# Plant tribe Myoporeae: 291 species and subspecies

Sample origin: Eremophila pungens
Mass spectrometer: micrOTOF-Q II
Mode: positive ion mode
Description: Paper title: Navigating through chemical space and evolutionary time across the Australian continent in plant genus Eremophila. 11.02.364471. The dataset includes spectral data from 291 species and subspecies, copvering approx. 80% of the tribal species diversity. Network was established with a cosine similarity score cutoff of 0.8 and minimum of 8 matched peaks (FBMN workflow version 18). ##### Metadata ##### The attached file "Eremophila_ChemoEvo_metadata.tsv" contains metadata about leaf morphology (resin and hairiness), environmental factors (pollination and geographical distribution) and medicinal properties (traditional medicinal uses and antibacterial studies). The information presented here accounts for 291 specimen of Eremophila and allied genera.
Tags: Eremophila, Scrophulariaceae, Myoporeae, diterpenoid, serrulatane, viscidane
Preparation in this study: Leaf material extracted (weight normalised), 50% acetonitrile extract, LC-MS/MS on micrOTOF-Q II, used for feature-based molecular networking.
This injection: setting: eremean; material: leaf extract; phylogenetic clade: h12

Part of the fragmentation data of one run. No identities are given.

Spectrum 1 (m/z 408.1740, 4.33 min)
(95.085,61)
(105.069,132)
(123.078,209)
(133.064,119)
(151.075,999)
(151.133,42)
(152.089,51)
(176.097,38)
(234.074,49)

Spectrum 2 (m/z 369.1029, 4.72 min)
(145.029,267)
(146.034,34)
(177.055,999)
(178.058,125)

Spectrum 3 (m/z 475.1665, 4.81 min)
(99.039,37)
(145.027,84)
(163.041,93)
(177.054,999)
(178.065,90)
(321.093,107)
(321.145,47)
(339.115,160)

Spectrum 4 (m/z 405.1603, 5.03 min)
(95.060,154)
(113.071,999)
(114.068,66)
(131.051,110)
(133.099,48)
(207.155,42)

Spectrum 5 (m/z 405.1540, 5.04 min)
(95.059,170)
(113.072,999)
(114.075,128)
(117.072,40)
(131.051,150)
(133.099,57)

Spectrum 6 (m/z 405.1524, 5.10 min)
(95.059,194)
(96.060,34)
(109.033,40)
(113.071,999)
(114.074,133)
(131.052,39)
(133.104,29)
(182.079,38)

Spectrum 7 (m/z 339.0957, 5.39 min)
(76.036,40)
(81.034,190)
(82.035,38)
(99.045,66)
(117.029,86)
(127.043,55)
(129.008,40)
(145.028,336)
(149.061,58)
(177.054,999)
(178.064,39)
(233.112,40)

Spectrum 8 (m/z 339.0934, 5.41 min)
(81.033,137)
(85.025,124)
(91.055,46)
(97.028,50)
(109.059,46)
(117.032,67)
(145.034,259)
(145.077,39)
(177.057,999)
(178.060,106)
(274.180,42)
(288.132,40)
(321.095,83)

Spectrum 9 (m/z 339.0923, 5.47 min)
(81.034,101)
(85.031,40)
(90.034,48)
(97.028,55)
(109.025,64)
(111.092,39)
(117.034,59)
(145.031,253)
(149.059,72)
(177.055,999)
(178.059,118)

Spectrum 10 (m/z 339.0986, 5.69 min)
(81.037,56)
(85.027,58)
(109.026,55)
(117.028,45)
(137.059,47)
(145.030,246)
(177.055,999)
(178.057,123)

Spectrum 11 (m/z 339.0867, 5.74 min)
(69.033,71)
(81.034,94)
(85.030,115)
(107.084,59)
(135.087,56)
(143.099,52)
(145.027,465)
(146.026,87)
(147.111,53)
(149.100,51)
(175.150,52)
(177.053,999)
(178.062,91)
(183.083,54)
(213.157,63)
(321.100,58)

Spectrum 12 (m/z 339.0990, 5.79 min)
(68.101,72)
(81.034,131)
(85.025,51)
(89.040,50)
(99.046,68)
(117.032,93)
(145.025,312)
(147.126,65)
(171.111,54)
(177.056,999)
(178.058,151)
(303.109,61)

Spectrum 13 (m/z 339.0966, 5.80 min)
(69.034,52)
(81.034,99)
(85.024,71)
(109.067,42)
(117.031,81)
(119.095,53)
(145.028,181)
(177.056,999)
(178.059,118)
(195.062,40)
(213.097,39)
(242.109,44)

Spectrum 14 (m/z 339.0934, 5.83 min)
(69.031,49)
(85.028,61)
(99.043,66)
(117.033,54)
(145.029,314)
(146.040,38)
(147.045,39)
(149.061,35)
(177.055,999)
(177.120,56)
(178.059,201)
(206.124,48)
(243.133,40)
(300.340,45)

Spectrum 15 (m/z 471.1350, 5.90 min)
(71.049,257)
(85.028,243)
(87.044,60)
(114.095,46)
(129.054,150)
(130.057,68)
(132.101,91)
(135.114,52)
(147.060,50)
(163.039,999)
(164.037,107)
(173.108,47)
(177.054,351)
(178.059,70)
(271.075,49)
(325.100,140)

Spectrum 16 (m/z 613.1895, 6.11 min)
(95.060,153)
(113.071,999)
(114.072,47)
(163.038,187)
(177.057,80)
(181.042,44)
(307.085,43)
(318.104,66)

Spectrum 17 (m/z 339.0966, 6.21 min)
(79.056,49)
(81.034,121)
(85.034,46)
(99.044,46)
(109.031,63)
(110.028,46)
(117.037,53)
(125.102,54)
(145.026,397)
(147.134,57)
(149.058,59)
(177.053,999)
(178.062,102)
(322.160,53)

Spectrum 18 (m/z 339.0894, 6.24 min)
(81.033,65)
(85.033,74)
(99.044,112)
(109.030,103)
(119.099,50)
(145.030,429)
(146.031,54)
(177.056,999)
(178.058,108)
(185.167,74)
(187.134,48)
(199.142,74)
(210.150,52)
(321.094,61)

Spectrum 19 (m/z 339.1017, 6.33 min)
(69.033,48)
(81.033,107)
(85.030,65)
(97.030,84)
(99.043,40)
(105.069,40)
(129.070,48)
(135.120,50)
(137.059,178)
(145.030,280)
(149.062,56)
(173.129,41)
(177.055,999)
(178.058,69)
(179.060,38)
(195.059,51)
(203.128,40)
(229.116,48)
(247.077,56)
(251.107,52)
(279.108,58)

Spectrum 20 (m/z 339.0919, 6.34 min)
(81.036,96)
(85.026,130)
(97.029,40)
(105.072,40)
(131.092,44)
(137.060,275)
(145.030,282)
(146.031,61)
(161.060,59)
(175.078,81)
(177.056,999)
(178.059,152)
(231.088,51)
(248.089,48)
(251.100,77)
(255.157,44)
(259.106,41)
(260.092,47)
(260.211,41)
(276.113,48)
(279.095,50)
(291.093,54)

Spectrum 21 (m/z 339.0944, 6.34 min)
(81.032,143)
(83.094,53)
(99.051,66)
(109.064,52)
(117.036,72)
(137.057,213)
(145.030,360)
(149.060,61)
(175.075,57)
(177.058,999)
(177.134,63)
(178.057,201)
(187.080,83)
(199.077,46)
(247.123,48)
(251.106,120)
(260.094,52)
(263.116,49)
(279.112,122)
(280.107,53)
(291.107,67)
(321.045,52)

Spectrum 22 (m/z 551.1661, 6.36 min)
(85.071,30)
(133.092,21)
(145.027,41)
(149.057,26)
(177.055,999)
(177.143,27)
(178.056,140)
(179.071,26)
(195.077,34)
(274.236,24)
(321.093,46)
(321.143,35)
(322.097,30)
(324.137,24)
(339.106,100)
(340.111,44)

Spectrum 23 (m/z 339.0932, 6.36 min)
(81.032,53)
(105.067,47)
(109.031,83)
(117.039,59)
(131.055,44)
(137.062,242)
(145.029,360)
(149.059,50)
(161.060,85)
(163.038,39)
(175.074,75)
(177.055,999)
(178.059,171)
(191.092,42)
(194.090,44)
(203.105,44)
(219.077,44)
(243.094,38)
(251.112,87)
(277.078,64)
(279.089,46)
(291.097,108)

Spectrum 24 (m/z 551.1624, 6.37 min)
(145.027,29)
(177.055,999)
(177.138,32)
(178.059,140)
(192.101,28)
(195.066,53)
(321.100,60)
(339.116,124)
(340.120,33)

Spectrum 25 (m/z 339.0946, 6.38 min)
(81.035,52)
(85.034,54)
(97.028,65)
(105.069,42)
(109.073,36)
(117.038,49)
(137.063,156)
(137.110,43)
(145.030,335)
(149.057,51)
(161.061,78)
(173.085,40)
(177.055,999)
(178.061,93)
(187.077,46)
(191.128,36)
(219.079,54)
(251.108,84)
(263.121,44)
(273.106,42)
(279.097,60)
(291.114,45)

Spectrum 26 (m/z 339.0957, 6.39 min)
(71.048,29)
(85.029,73)
(89.039,33)
(97.031,29)
(117.075,30)
(137.061,130)
(145.031,237)
(149.068,50)
(149.095,37)
(151.099,26)
(156.045,27)
(161.067,32)
(175.080,29)
(177.054,999)
(178.058,57)
(187.073,27)
(189.094,27)
(195.071,54)
(251.112,38)
(279.096,49)
(293.056,27)
(311.116,35)

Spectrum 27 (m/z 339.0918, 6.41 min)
(69.035,43)
(81.036,39)
(97.034,35)
(99.043,30)
(117.033,44)
(117.065,37)
(133.057,28)
(137.060,55)
(145.030,266)
(146.031,40)
(147.085,54)
(159.085,32)
(161.060,50)
(175.073,28)
(177.055,999)
(177.133,31)
(178.058,118)
(187.075,49)
(219.069,32)
(247.084,38)
(251.113,67)
(321.103,40)

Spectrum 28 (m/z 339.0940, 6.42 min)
(81.034,59)
(85.028,28)
(97.026,52)
(99.043,45)
(109.035,37)
(117.031,34)
(121.104,38)
(137.062,84)
(145.030,343)
(147.032,28)
(149.058,36)
(175.085,50)
(177.056,999)
(178.058,101)
(179.124,31)
(209.124,28)
(221.053,60)

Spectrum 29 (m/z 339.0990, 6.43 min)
(69.031,37)
(81.037,52)
(83.014,32)
(85.030,60)
(109.026,47)
(117.040,66)
(134.045,32)
(137.062,44)
(144.089,47)
(145.030,318)
(146.041,66)
(146.070,34)
(149.059,43)
(177.056,999)
(177.136,68)
(178.059,179)
(189.084,33)
(219.079,40)
(241.123,41)
(267.133,37)
(277.118,32)
(279.092,59)

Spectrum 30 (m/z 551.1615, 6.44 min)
(145.028,35)
(177.055,999)
(178.057,105)
(195.062,58)
(321.093,59)
(339.107,127)

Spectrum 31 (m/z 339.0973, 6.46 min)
(69.033,28)
(81.033,40)
(85.027,68)
(97.029,40)
(99.044,55)
(109.028,36)
(117.030,60)
(131.087,35)
(133.062,40)
(135.076,33)
(145.028,215)
(146.034,26)
(149.061,30)
(177.055,999)
(178.059,113)
(195.057,39)
(205.101,37)
(218.127,29)
(285.106,26)
(303.301,26)

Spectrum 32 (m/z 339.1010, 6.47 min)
(81.034,59)
(85.029,46)
(97.026,34)
(99.043,39)
(109.031,32)
(137.099,32)
(145.029,315)
(146.030,59)
(146.067,49)
(177.054,999)
(178.058,169)
(243.169,26)

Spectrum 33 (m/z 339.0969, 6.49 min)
(81.032,124)
(85.028,68)
(89.038,31)
(97.029,48)
(99.045,41)
(109.028,68)
(117.028,37)
(133.097,29)
(145.028,506)
(146.032,51)
(149.061,45)
(157.095,35)
(171.106,29)
(177.058,999)
(177.121,50)
(178.057,179)
(259.122,37)
(321.087,60)

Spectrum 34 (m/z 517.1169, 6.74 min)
(89.039,41)
(145.042,92)
(163.039,999)
(164.044,134)
(177.054,367)
(179.102,46)
(207.071,37)
(287.188,46)
(339.104,43)
(465.253,36)

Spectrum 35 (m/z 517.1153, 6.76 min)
(145.039,39)
(147.049,31)
(163.040,999)
(164.042,143)
(177.060,182)
(178.055,35)
(201.057,39)
(311.134,28)
(337.102,39)

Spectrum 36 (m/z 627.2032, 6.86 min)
(95.062,80)
(113.071,999)
(114.074,65)
(177.058,307)
(178.061,27)
(247.107,23)
(321.115,28)
(515.135,23)

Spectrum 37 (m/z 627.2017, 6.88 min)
(95.065,87)
(113.071,999)
(114.079,58)
(177.054,329)
(178.056,54)
(220.162,52)
(328.220,43)
(516.238,39)

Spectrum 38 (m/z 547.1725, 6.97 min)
(109.028,80)
(147.046,63)
(175.038,107)
(177.051,63)
(178.051,58)
(179.075,107)
(193.053,102)
(207.065,999)
(208.065,123)
(231.067,92)
(317.115,65)
(325.107,107)
(326.108,71)
(351.092,51)
(353.117,76)
(354.111,54)
(357.134,90)
(359.404,53)
(369.109,75)
(371.114,63)
(385.129,192)
(386.132,70)

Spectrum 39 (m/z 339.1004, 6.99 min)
(81.033,94)
(85.035,49)
(107.086,59)
(109.030,63)
(117.034,60)
(137.089,68)
(145.028,352)
(177.053,999)
(178.053,137)
(201.124,66)
(261.161,50)

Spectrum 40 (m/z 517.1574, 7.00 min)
(117.031,54)
(137.069,48)
(145.029,58)
(147.046,110)
(163.039,96)
(163.084,31)
(177.057,999)
(178.059,108)
(179.072,203)
(249.080,48)
(249.136,33)
(279.156,30)
(295.110,33)
(321.100,91)
(322.051,33)
(322.096,31)
(327.121,72)
(328.136,47)
(339.116,81)
(355.115,175)
(356.122,56)
(499.160,30)

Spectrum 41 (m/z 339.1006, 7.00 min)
(81.034,184)
(82.039,50)
(85.029,99)
(99.049,69)
(109.030,81)
(109.070,56)
(117.038,109)
(121.106,50)
(124.084,50)
(145.032,320)
(146.035,65)
(147.073,50)
(149.137,51)
(177.055,999)
(178.057,114)
(191.111,49)
(195.116,65)
(217.155,56)
(255.222,61)
(297.145,50)

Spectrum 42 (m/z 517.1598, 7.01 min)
(137.060,38)
(145.028,63)
(147.045,104)
(153.056,25)
(163.040,72)
(163.073,31)
(177.056,999)
(178.058,108)
(179.070,167)
(180.073,50)
(231.061,26)
(249.070,36)
(249.104,31)
(286.077,24)
(299.093,41)
(321.099,73)
(322.104,24)
(327.123,84)
(328.133,25)
(339.111,52)
(355.124,177)
(356.125,81)

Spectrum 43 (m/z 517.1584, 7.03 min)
(137.061,31)
(145.028,33)
(147.043,59)
(177.056,999)
(178.059,122)
(179.073,151)
(180.078,27)
(195.071,28)
(231.067,45)
(249.080,31)
(299.088,32)
(311.123,21)
(321.098,69)
(327.125,64)
(328.132,23)
(339.108,76)
(355.119,176)
(356.119,71)
(373.135,24)

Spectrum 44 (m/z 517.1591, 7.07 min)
(137.063,56)
(145.029,51)
(147.045,83)
(153.055,23)
(177.055,999)
(178.060,86)
(179.069,214)
(231.064,32)
(287.090,26)
(321.103,80)
(327.124,86)
(339.109,45)
(355.117,222)
(356.122,40)
(373.123,24)

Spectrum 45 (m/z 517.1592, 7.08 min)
(137.057,40)
(145.030,45)
(147.044,66)
(177.055,999)
(178.058,112)
(179.070,171)
(180.072,25)
(195.065,22)
(231.066,24)
(249.080,29)
(321.096,55)
(327.123,68)
(339.108,69)
(355.118,240)
(356.120,63)
(373.134,25)

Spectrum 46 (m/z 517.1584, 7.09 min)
(137.061,22)
(145.030,31)
(147.045,49)
(161.059,24)
(177.056,999)
(178.062,95)
(179.070,227)
(180.074,35)
(231.066,58)
(249.078,35)
(299.092,46)
(321.096,93)
(327.124,99)
(339.108,44)
(355.119,247)
(356.124,51)
(373.135,31)

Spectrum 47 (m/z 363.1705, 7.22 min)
(105.075,87)
(119.089,148)
(121.064,485)
(122.068,87)
(131.084,132)
(133.102,106)
(135.087,85)
(147.081,999)
(159.077,203)
(161.096,230)
(165.094,136)
(187.114,338)
(188.119,102)
(215.115,186)
(219.108,93)
(248.148,78)
(253.155,325)
(281.148,302)
(281.189,126)
(282.156,97)
(299.166,92)
(309.150,106)

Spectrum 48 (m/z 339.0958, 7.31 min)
(81.033,145)
(85.028,64)
(93.072,78)
(125.095,45)
(145.029,354)
(159.079,44)
(163.155,47)
(171.146,106)
(173.187,48)
(177.056,999)
(177.125,56)
(178.060,202)
(194.127,46)
(227.173,51)
(229.161,63)
(233.108,44)
(321.199,97)

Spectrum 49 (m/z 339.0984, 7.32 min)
(69.035,44)
(81.034,172)
(85.027,47)
(99.047,64)
(109.026,52)
(137.057,39)
(145.028,403)
(147.085,51)
(177.056,999)
(178.058,151)
(203.143,51)
(215.145,40)
(237.208,55)
(259.168,56)

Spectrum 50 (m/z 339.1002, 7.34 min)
(81.036,81)
(85.027,89)
(117.034,87)
(145.027,227)
(146.030,111)
(157.105,64)
(177.055,999)
(178.058,101)
(195.050,53)
(229.189,54)
(291.112,58)

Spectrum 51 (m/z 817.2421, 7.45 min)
(147.038,48)
(177.056,999)
(178.058,134)
(247.059,35)
(322.105,38)
(339.110,206)
(340.105,71)

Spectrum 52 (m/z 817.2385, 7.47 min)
(145.026,33)
(177.055,999)
(178.058,109)
(195.068,23)
(239.141,28)
(303.093,23)
(339.109,199)
(340.113,31)
(340.191,26)
(515.237,22)
(659.201,27)

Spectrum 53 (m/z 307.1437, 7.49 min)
(85.063,59)
(93.070,106)
(105.082,48)
(109.064,52)
(119.086,65)
(121.066,282)
(127.075,94)
(131.086,43)
(135.084,88)
(141.102,48)
(145.093,61)
(147.081,999)
(148.092,71)
(163.040,78)
(165.072,55)
(177.057,112)
(201.088,58)
(201.118,53)
(243.132,45)
(243.158,56)
(261.155,54)
(262.152,40)

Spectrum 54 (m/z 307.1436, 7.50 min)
(81.067,36)
(85.064,42)
(91.055,45)
(93.070,124)
(95.085,32)
(107.086,39)
(109.065,32)
(119.082,64)
(121.066,265)
(122.068,31)
(127.077,86)
(135.082,144)
(147.081,999)
(148.083,138)
(153.096,36)
(161.097,53)
(177.054,56)
(201.128,42)
(225.128,34)
(225.164,60)
(243.144,59)
(261.151,62)

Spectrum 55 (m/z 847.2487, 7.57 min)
(145.019,30)
(177.055,999)
(178.060,114)
(195.066,76)
(207.068,34)
(237.079,39)
(279.083,28)
(297.108,42)
(321.098,33)
(321.146,44)
(339.102,292)
(340.111,40)
(340.151,36)

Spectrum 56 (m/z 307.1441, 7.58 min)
(81.073,30)
(85.065,42)
(91.058,31)
(93.071,137)
(95.052,23)
(107.085,31)
(119.086,60)
(121.067,290)
(127.077,87)
(135.082,91)
(145.064,25)
(147.081,999)
(148.087,65)
(153.092,49)
(159.075,29)
(159.117,23)
(173.098,32)
(175.117,25)
(201.125,43)
(225.126,42)
(243.140,59)
(261.151,75)

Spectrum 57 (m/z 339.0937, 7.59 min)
(71.052,58)
(81.032,91)
(85.029,60)
(99.043,65)
(108.099,59)
(109.030,55)
(111.078,48)
(121.065,55)
(131.063,48)
(145.029,263)
(147.080,45)
(147.119,46)
(149.064,69)
(161.059,58)
(177.056,999)
(177.128,55)
(178.061,106)
(195.064,43)

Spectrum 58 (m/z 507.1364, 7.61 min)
(145.031,30)
(147.043,31)
(149.109,33)
(167.104,43)
(177.056,999)
(178.058,102)
(179.076,41)
(201.154,30)
(207.067,29)
(321.098,72)
(339.110,102)
(340.112,29)

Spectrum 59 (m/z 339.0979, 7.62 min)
(81.034,128)
(109.028,108)
(109.096,64)
(117.030,59)
(145.030,371)
(145.105,63)
(149.058,76)
(177.057,999)
(178.058,129)
(179.079,67)
(181.117,49)
(189.145,62)
(209.078,50)
(270.106,49)

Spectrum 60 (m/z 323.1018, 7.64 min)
(81.078,64)
(117.039,66)
(145.030,352)
(147.033,90)
(147.084,65)
(159.077,53)
(163.040,143)
(165.115,50)
(177.055,999)
(178.058,98)
(288.143,55)

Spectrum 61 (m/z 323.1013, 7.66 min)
(95.084,61)
(111.042,62)
(117.034,83)
(117.074,52)
(121.067,40)
(137.100,40)
(145.030,558)
(147.035,41)
(149.060,76)
(163.040,177)
(177.057,999)
(178.057,181)
(197.163,45)
(213.128,41)
(215.155,40)
(215.256,40)
(241.116,45)
(259.135,74)

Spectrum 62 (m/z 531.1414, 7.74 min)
(145.026,110)
(163.040,89)
(177.056,999)
(178.057,118)

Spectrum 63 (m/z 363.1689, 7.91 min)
(121.067,562)
(133.101,110)
(135.078,122)
(145.105,150)
(147.080,999)
(148.084,174)
(159.080,127)
(161.095,158)
(173.091,135)
(182.108,115)
(187.113,293)
(189.123,137)
(199.110,173)
(201.096,114)
(201.127,126)
(215.106,404)
(233.121,141)
(253.161,209)
(281.153,377)
(282.159,135)
(299.161,155)
(309.149,112)
